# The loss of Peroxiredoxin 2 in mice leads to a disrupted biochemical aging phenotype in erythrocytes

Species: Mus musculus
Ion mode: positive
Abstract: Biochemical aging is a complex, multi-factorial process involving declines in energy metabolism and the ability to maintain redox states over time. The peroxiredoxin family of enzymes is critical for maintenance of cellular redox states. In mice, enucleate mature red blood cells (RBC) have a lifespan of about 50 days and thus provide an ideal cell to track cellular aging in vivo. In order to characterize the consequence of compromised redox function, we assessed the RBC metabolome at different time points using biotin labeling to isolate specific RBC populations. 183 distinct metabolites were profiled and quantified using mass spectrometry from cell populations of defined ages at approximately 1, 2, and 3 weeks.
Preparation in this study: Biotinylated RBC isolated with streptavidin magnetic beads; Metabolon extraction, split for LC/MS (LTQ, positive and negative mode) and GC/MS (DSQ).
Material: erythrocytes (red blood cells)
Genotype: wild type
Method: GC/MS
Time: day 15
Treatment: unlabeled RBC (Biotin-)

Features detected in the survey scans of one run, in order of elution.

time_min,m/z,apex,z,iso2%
5.32,79.1,1.2e5,-,-
5.32,51.1,1.2e5,-,-
5.32,115.1,1.1e5,-,-
5.32,62.7,1.1e5,-,-
5.32,57.1,9.9e4,-,-
5.32,145.7,9.8e4,-,-
5.32,70.1,9.8e4,-,-
5.32,84.0,9.4e4,-,-
5.32,117.1,8.6e4,-,-
5.32,55.1,8.2e4,-,-
5.32,206.2,7.8e4,-,-
5.32,120.1,7.2e4,-,-
5.32,102.2,6.6e4,-,-
5.32,189.3,6.3e4,-,-
5.32,103.1,1.0e5,-,-
5.32,52.0,9.7e4,-,-
5.32,63.1,6.4e4,-,-
5.32,130.6,6.2e4,-,-
5.34,95.8,6.2e4,-,-
5.35,191.3,6.2e4,-,-
5.37,144.2,2.0e5,-,-
5.39,195.2,6.4e4,-,-
5.39,206.5,1.4e5,-,-
5.41,261.3,2.4e5,-,-
5.41,263.1,1.0e5,-,-
5.41,262.2,7.5e4,-,-
5.42,145.8,2.8e5,-,-
5.42,171.0,2.5e5,1,19
5.42,245.3,1.9e5,-,-
5.42,220.5,1.9e5,-,-
5.42,260.9,1.7e5,-,-
5.42,131.1,1.6e5,-,-
5.42,167.9,1.6e5,1,-
5.42,205.2,1.6e5,-,-
5.42,276.2,1.5e5,-,-
5.42,193.1,1.3e5,-,-
5.42,189.1,1.1e5,-,-
5.42,173.0,8.9e4,-,-
5.42,223.9,8.8e4,-,-
5.42,132.1,8.7e4,-,-
